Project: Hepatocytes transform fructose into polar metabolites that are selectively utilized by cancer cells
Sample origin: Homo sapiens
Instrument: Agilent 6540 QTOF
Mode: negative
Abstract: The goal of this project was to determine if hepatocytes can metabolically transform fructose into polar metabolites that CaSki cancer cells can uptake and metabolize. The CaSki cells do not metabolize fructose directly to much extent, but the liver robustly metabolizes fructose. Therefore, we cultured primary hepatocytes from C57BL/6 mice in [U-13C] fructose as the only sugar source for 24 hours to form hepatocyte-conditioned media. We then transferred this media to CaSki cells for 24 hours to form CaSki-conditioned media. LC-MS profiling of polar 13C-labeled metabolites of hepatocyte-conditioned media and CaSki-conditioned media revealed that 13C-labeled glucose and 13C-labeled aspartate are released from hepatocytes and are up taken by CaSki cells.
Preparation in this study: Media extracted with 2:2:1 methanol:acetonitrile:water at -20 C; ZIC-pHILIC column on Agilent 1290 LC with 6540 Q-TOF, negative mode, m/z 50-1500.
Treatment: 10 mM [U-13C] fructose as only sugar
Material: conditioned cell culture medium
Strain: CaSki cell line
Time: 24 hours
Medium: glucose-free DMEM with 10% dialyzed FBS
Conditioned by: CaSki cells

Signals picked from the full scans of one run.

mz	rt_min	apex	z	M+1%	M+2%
294.182	4.14	1.3e3	-	-	-
426.846	4.16	8.0e2	-	-	-
227.993	4.16	7.7e2	-	-	-
257.943	4.16	6.1e2	-	-	-
280.988	4.18	9.4e2	-	-	-
196.937	4.18	6.1e2	-	-	-
150.099	4.19	1.2e3	-	-	-
281.254	4.19	9.2e2	-	-	-
57.033	4.19	8.8e2	-	-	-
464.768	4.19	8.4e2	-	-	-
135.947	4.21	1.2e3	-	-	-
214.837	4.21	9.1e2	-	-	-
238.927	4.21	7.6e2	-	-	-
216.920	4.21	6.3e2	-	-	-
342.830	4.23	1.4e3	-	-	-
326.856	4.23	8.3e2	-	-	-
91.024	4.24	1.2e3	-	-	-
222.891	4.24	8.3e2	-	-	-
428.841	4.24	8.2e2	-	-	-
281.112	4.24	7.9e2	-	-	-
744.958	4.24	6.0e2	-	-	-
200.906	4.26	1.8e3	-	-	-
382.828	4.26	6.4e2	-	-	-
233.005	4.26	5.5e2	-	-	-
135.950	4.28	1.1e3	-	-	-
240.995	4.28	7.8e2	-	-	-
461.899	4.28	7.1e2	-	-	-
205.869	4.28	6.8e2	-	-	-
336.819	4.31	1.0e3	-	-	-
338.907	4.31	9.3e2	-	-	-
101.990	4.31	9.2e2	-	-	-
116.072	4.31	7.1e2	-	-	-
982.007	4.31	6.3e2	-	-	-
282.894	4.33	6.8e2	-	-	-
238.861	4.33	6.0e2	-	-	-
269.247	4.33	5.9e2	-	-	-
210.989	4.33	5.5e2	-	-	-
178.074	4.34	1.9e3	-	-	-
171.138	4.34	8.2e2	-	-	-
196.045	4.34	7.5e2	-	-	-
